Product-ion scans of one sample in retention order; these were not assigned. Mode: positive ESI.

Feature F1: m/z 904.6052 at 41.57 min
886.651 13
859.629 5
828.650 7
772.602 7
683.416 3
650.984 4
648.349 4
622.477 16
621.363 100
488.450 12
445.536 11
357.881 5
313.343 5
311.338 19

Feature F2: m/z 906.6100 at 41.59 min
889.566 6
871.594 3
862.708 6
833.628 3
760.467 4
755.323 6
700.159 6
682.330 4
658.530 3
639.641 5
623.619 100
622.558 15
621.382 10
620.387 4
596.585 9
579.774 2
490.202 16
445.387 5
417.189 6
413.286 5
312.328 2
311.337 5
268.038 7

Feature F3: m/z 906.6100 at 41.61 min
889.705 9
888.762 19
879.257 3
870.754 14
843.395 6
821.422 5
806.455 10
804.812 7
777.803 8
671.623 5
668.374 3
633.208 4
623.610 100
622.442 9
609.463 4
607.786 3
603.795 5
588.561 3
579.799 3
547.401 7
493.719 6
490.199 4
474.274 3
420.211 3
413.433 3
393.328 4
371.258 3
355.075 2

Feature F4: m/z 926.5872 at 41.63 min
917.208 33
909.532 45
906.480 30
894.882 36
891.151 25
883.271 11
882.487 17
881.701 19
868.533 19
849.549 25
848.087 27
841.435 13
836.697 22
806.270 26
796.053 15
708.405 27
692.690 22
679.691 16
674.512 18
654.240 12
647.008 12
643.585 100
642.897 26
603.665 9
467.422 34
456.260 11
283.287 12
260.135 10

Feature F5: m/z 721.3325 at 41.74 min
689.433 10
665.280 100
633.293 3
609.241 17
592.420 6
515.154 32
471.187 2
369.158 12
184.124 2

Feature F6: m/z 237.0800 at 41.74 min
195.038 80
152.990 4
134.980 14
116.969 100

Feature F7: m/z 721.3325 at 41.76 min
689.333 4
665.319 100
633.397 6
609.235 17
592.347 5
515.181 28
471.315 2
369.228 13

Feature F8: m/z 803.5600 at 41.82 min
787.776 5
786.586 41
785.903 15
785.032 4
783.967 3
746.524 2
730.529 10
729.675 3
728.585 4
618.376 3
560.086 3
531.989 7
520.286 3
506.093 4
505.193 2
464.272 3
383.386 2
291.300 2
270.745 2
221.171 18
220.174 71
219.093 100
203.166 7

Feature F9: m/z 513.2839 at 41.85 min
513.284 41
457.193 27
413.233 5
395.220 14
357.167 21
353.136 15
339.157 23
335.126 10
307.115 70
289.105 22
277.105 5
259.094 18
215.085 31
213.133 5
211.055 3
207.025 5
195.025 4
189.015 3
161.101 10
161.064 100
159.022 23
143.090 3
143.053 22
131.053 37
119.017 10
109.033 44
95.017 4
91.022 13

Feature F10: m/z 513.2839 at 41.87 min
496.414 4
495.441 6
457.165 18
441.438 3
413.319 5
395.270 5
357.149 9
353.153 2
307.087 100
289.099 24
277.091 2
259.095 4
214.962 7
160.976 4
142.979 10

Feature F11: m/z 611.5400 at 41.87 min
611.542 9
555.306 16
499.244 100
443.180 17
387.115 2
356.073 4
355.072 2

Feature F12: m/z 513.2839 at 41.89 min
496.402 4
495.394 8
483.395 2
457.170 18
413.181 6
395.164 5
357.128 10
307.073 100
289.050 24
277.223 3
259.033 5
215.093 7
161.033 5
143.003 9

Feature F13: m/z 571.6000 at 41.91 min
564.417 3
563.604 2
562.951 3
555.384 3
554.525 24
553.593 17
536.323 2
526.556 4
515.255 16
508.505 15
499.440 9
494.832 3
449.389 2
403.094 4
365.293 17
292.235 5
290.253 3
288.303 21
286.284 100
285.282 54
284.314 21
271.290 4

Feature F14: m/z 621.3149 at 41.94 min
621.311 65
565.953 4
565.254 100
564.635 6
509.168 46
453.165 5
433.129 25
377.075 3
335.112 20
279.042 7
271.163 13
241.147 8
215.150 5

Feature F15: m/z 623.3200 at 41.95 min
623.323 100
567.257 1
566.259 1
511.197 1
510.191 1
435.163 10
434.161 19
433.158 11
379.099 1
378.098 2
377.094 2
322.037 1
321.031 1
297.117 1
296.115 1
295.112 1
246.003 1
244.999 2
239.049 1
223.053 1
190.169 1
189.166 1
148.121 2
147.118 3

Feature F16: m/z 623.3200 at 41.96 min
567.305 80
566.317 36
565.412 5
511.263 31
510.253 27
509.293 6
455.169 6
454.178 8
435.192 32
434.193 100
433.188 62
417.192 14
378.116 11
377.099 12
352.304 5
351.191 5
337.180 9
336.221 9
335.278 4
321.034 5
295.122 6
280.114 6
279.102 4
273.256 6
272.221 7
242.195 4
241.196 4
223.128 5

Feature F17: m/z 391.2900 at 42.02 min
374.153 5
373.310 69
363.438 7
356.255 5
355.302 19
349.356 8
335.348 7
331.387 5
329.280 5
305.097 5
285.181 8
279.075 100
278.180 8
275.212 5
265.269 5
261.125 32
253.228 6
251.199 6
247.224 7
232.980 12
221.117 6
193.214 5
167.136 17
153.052 29
149.062 91
113.079 41
85.103 6
71.100 26

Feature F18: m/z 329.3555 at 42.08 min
329.360 16
301.365 3
273.055 4
268.952 3
268.265 26
259.277 3
253.230 3
195.038 29
174.993 10
161.134 5
149.133 5
123.118 3
116.969 8
109.103 4
99.027 16
98.985 100

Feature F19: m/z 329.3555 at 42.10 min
321.789 4
313.201 3
312.310 9
311.138 45
301.270 2
284.241 3
273.315 14
268.329 10
261.142 4
257.240 4
255.228 5
254.009 5
252.983 100
251.013 63
239.148 3
231.152 3
229.167 3
227.139 4
207.237 2
203.185 4
195.167 6
191.170 3
177.113 9
174.989 16
165.109 3
161.199 2
149.171 6
123.051 3

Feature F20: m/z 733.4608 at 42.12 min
718.895 4
717.267 3
716.472 17
715.480 12
713.153 2
712.551 2
698.495 14
697.649 4
690.489 3
681.131 2
677.421 14
676.383 6
660.443 10
604.457 13
592.660 6
546.117 3
543.345 2
518.832 2
505.478 5
467.127 2
456.238 3
450.519 4
449.378 4
447.363 3
247.113 4
191.129 3
185.018 14
183.988 100

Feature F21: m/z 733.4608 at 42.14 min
724.939 3
716.484 23
715.756 18
713.799 3
713.076 7
701.487 7
698.365 7
681.334 3
677.369 17
670.332 3
660.369 6
643.436 3
635.425 2
621.301 4
604.402 37
592.500 13
578.665 3
543.504 3
508.452 3
494.728 3
479.327 3
449.828 9
447.818 2
406.111 3
267.123 3
233.193 2
184.973 29
184.001 100

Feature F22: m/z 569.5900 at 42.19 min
286.314 58
285.316 100
284.279 55

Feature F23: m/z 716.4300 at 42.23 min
708.058 4
699.594 8
698.702 11
698.092 5
661.374 4
660.381 75
659.454 5
642.395 3
604.273 13
576.559 5
575.561 83
548.162 39
508.463 8
498.403 4
482.150 3
473.884 4
437.877 3
433.327 10
414.425 3
410.153 100
398.187 3
380.391 5
306.322 4
285.198 7
207.111 53
191.117 5
184.138 3
151.066 3

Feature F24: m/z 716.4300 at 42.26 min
707.416 4
699.567 13
698.439 18
688.380 5
686.269 7
684.450 5
661.331 4
660.518 74
659.591 16
604.396 19
575.620 80
548.183 62
546.631 5
514.659 4
508.449 10
466.442 6
433.254 9
410.249 100
396.188 3
378.415 7
339.377 3
285.172 9
284.179 4
207.135 53
192.082 3
191.118 13
179.187 4
151.045 4

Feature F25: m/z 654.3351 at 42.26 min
598.227 100
597.224 20
542.165 45
541.161 18
486.102 3
410.069 11
409.066 14
353.004 3
330.102 8
329.099 11
311.296 7
147.118 2
99.027 7

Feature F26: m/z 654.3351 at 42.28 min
637.282 46
599.225 10
598.222 100
597.293 19
542.178 9
541.272 4
329.021 2

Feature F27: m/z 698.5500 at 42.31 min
311.297 100
191.144 11
177.114 3
133.087 10

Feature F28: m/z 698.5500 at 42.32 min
682.226 2
681.538 100
680.790 10
653.318 4
642.364 31
586.302 3
508.284 9
452.291 5
443.415 2
311.298 48

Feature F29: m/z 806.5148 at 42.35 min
806.514 100
588.346 34
370.177 85
241.158 33
219.176 45
184.075 34
152.008 52

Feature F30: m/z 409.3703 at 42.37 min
392.356 12
391.359 6
355.324 63
353.004 9
337.313 47
319.302 71
309.318 25
301.292 26
291.307 44
227.239 7
219.212 6
207.212 6
205.197 6
193.196 7
179.181 7
165.165 10
163.149 9
151.149 20
149.134 14
137.133 38
135.118 17
125.133 24
123.118 63
121.102 14
111.118 55
109.102 100
97.102 75
95.086 99

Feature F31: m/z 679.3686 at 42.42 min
662.480 10
661.642 100
652.396 6
649.107 13
647.680 10
645.321 5
624.299 10
623.634 3
622.961 30
621.780 13
605.549 13
593.524 8
577.629 8
549.611 15
530.531 11
524.903 9
505.542 8
490.452 8
396.297 11
395.326 17
382.318 6
371.654 4
332.126 9
327.254 18
291.077 4
185.127 10
184.123 40
177.205 11

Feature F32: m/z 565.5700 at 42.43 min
547.548 3
510.313 4
509.215 100
453.182 7
335.170 15
309.334 5
285.031 2
284.262 53
282.269 86
281.266 6
279.064 7
271.244 9
265.306 3
243.089 3
241.197 3
215.101 4

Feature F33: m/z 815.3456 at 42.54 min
312.300 20
311.297 100
309.281 2
195.038 14
185.078 3
184.075 34
161.082 2
117.056 32

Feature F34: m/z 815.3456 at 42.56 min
798.579 6
797.575 14
796.784 5
770.748 2
769.650 3
673.550 4
658.375 2
630.589 4
531.449 2
504.876 3
443.462 3
355.271 4
312.387 16
311.246 100
219.134 4
194.932 63
184.113 7

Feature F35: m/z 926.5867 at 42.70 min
908.656 86
903.041 15
900.223 75
891.897 30
882.381 28
866.756 100
856.185 65
836.852 58
813.922 57
808.722 16
738.508 13
669.315 30
645.166 16
643.563 89
642.696 22
614.621 28
590.054 22
578.660 29
576.555 24
513.561 18
500.562 34
435.222 18
344.163 15
287.118 24

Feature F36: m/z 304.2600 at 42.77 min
287.198 100
286.255 82
276.113 74
260.840 18
260.199 22
258.269 6
245.240 16
244.151 31
241.240 10
223.138 10
219.264 13
174.134 18
164.208 14
135.025 8
123.037 16

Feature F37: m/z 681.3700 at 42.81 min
673.322 7
663.468 22
647.745 4
646.493 8
636.382 66
633.340 4
628.345 6
627.030 4
625.401 18
623.217 4
622.326 100
621.346 29
616.294 4
609.572 11
606.554 7
526.470 5
497.050 4
483.207 4
474.342 6
425.316 6
424.230 4
398.245 22
397.400 21
377.285 4
356.429 4
329.167 8
311.250 63
221.111 6

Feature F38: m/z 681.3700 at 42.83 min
673.109 7
664.677 11
663.623 49
659.082 12
646.620 11
645.173 6
637.475 7
636.444 86
635.371 10
625.440 14
623.775 5
622.418 100
621.429 16
615.340 5
593.682 5
586.266 7
581.505 5
575.515 9
573.849 8
474.308 7
443.510 14
416.496 7
405.121 4
402.368 5
399.281 6
398.452 21
397.315 23
311.359 72

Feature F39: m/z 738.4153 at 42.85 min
720.460 2
682.397 5
597.516 3
549.356 15
548.293 100
532.330 7
530.275 2
213.020 4

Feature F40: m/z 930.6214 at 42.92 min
914.680 16
913.520 100
902.088 8
894.765 5
893.017 6
874.567 15
857.684 10
815.690 6
794.661 19
787.626 12
740.409 12
679.524 16
647.507 10
644.438 5
631.781 12
629.693 7
625.571 7
621.486 7
620.683 11
521.742 6
514.098 6
498.469 6
478.217 7
455.204 5
369.371 12
310.193 5
292.193 13
259.249 5

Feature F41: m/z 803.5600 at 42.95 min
786.508 72
785.589 18
783.976 2
747.459 7
745.572 3
738.274 4
730.542 7
729.596 4
728.866 3
714.968 6
674.508 4
661.627 4
639.317 3
618.435 4
597.308 5
562.303 7
561.638 2
560.950 12
512.347 3
505.522 3
504.130 3
490.307 3
369.345 3
221.109 17
220.101 75
219.092 100
204.141 3
203.061 4

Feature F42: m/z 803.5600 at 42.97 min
786.605 40
785.954 19
784.675 4
783.733 3
768.069 2
748.668 2
745.609 4
743.569 3
737.742 5
730.500 11
729.473 10
699.584 2
674.424 3
639.489 2
618.283 4
589.831 2
584.415 2
561.573 2
506.367 3
415.835 2
369.274 3
221.075 19
220.138 59
219.131 100
204.188 3
203.169 9

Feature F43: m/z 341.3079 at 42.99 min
324.313 3
323.324 66
285.286 100
267.314 46
265.294 3
253.235 2
249.275 14
193.100 4
167.132 2
165.132 4
153.155 3
139.094 2
137.065 14
125.140 5
123.116 18
111.072 21
109.096 19
103.087 2
97.078 33
95.077 24
85.114 9
83.081 17
81.088 15

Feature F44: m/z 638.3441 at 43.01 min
582.251 100
581.247 15
526.188 26
525.184 8
470.122 2
394.092 7
393.089 7
337.025 4

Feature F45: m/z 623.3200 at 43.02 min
623.322 100
567.259 1
566.252 1
454.132 1
435.163 11
434.161 22
433.158 12
379.100 1
378.098 2
377.095 2
322.033 1
321.030 1
296.115 1
295.111 1
279.117 1
246.002 1
244.999 3
240.052 1
239.048 1
223.054 1
190.168 1
189.165 1
148.121 2
147.118 4

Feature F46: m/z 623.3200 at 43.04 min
567.294 100
566.310 44
565.317 7
511.236 39
510.211 30
509.267 10
454.157 9
435.150 23
434.177 97
433.170 58
417.160 38
378.083 9
377.072 9
361.045 8
352.181 9
351.175 5
337.176 8
336.174 10
335.264 7
296.100 5
295.106 5
280.081 6
279.108 6
273.160 6
272.147 9
271.260 7
245.065 5
242.213 6

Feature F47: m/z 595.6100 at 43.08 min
592.553 16
580.200 16
568.199 15
539.238 66
502.108 57
354.192 19
353.190 100
326.383 17
297.127 23
290.043 16
269.055 14
254.970 17
182.956 14
165.029 21
164.211 16
120.976 12
108.045 58

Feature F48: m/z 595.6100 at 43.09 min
586.586 8
578.542 4
577.617 26
540.317 5
539.262 11
537.541 2
523.571 4
502.172 3
435.472 2
353.315 6
313.306 2
312.309 80
311.290 100
310.292 50
295.305 3
294.315 3
286.261 25
285.249 43
284.300 39

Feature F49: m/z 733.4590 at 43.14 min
717.074 6
716.377 67
715.394 7
714.667 4
712.372 3
698.541 59
697.774 7
684.483 2
678.107 2
677.479 6
660.301 27
650.873 2
645.733 2
635.536 3
615.612 3
606.448 2
604.290 76
603.591 5
592.481 13
550.452 4
510.337 3
449.270 3
440.128 4
435.112 3
423.101 2
357.852 3
185.092 13
184.019 100

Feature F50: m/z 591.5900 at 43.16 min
574.478 4
573.537 11
310.324 100
307.380 2
293.318 4
282.265 80
265.316 4
247.297 2

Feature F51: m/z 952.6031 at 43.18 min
943.816 12
936.810 6
935.071 37
917.449 17
908.388 11
852.676 5
843.433 19
735.568 8
734.618 8
728.309 6
723.860 10
686.518 6
672.217 9
669.366 100
664.633 6
645.481 9
642.842 18
628.509 7
572.707 11
565.443 10
560.374 7
550.285 13
547.213 6
539.038 9
504.189 20
460.451 13
411.163 11
346.665 12

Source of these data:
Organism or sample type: Mus musculus
Acquired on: LTQ Orbitrap Velos
Study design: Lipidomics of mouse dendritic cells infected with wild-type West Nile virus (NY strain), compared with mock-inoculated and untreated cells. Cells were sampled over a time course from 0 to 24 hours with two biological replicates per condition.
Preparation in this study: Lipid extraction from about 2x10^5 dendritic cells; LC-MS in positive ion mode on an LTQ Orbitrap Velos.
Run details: method: lipidomics, positive mode, LTQ Orbitrap Velos; time: 0 h; material: dendritic cells; treatment: untreated
Project: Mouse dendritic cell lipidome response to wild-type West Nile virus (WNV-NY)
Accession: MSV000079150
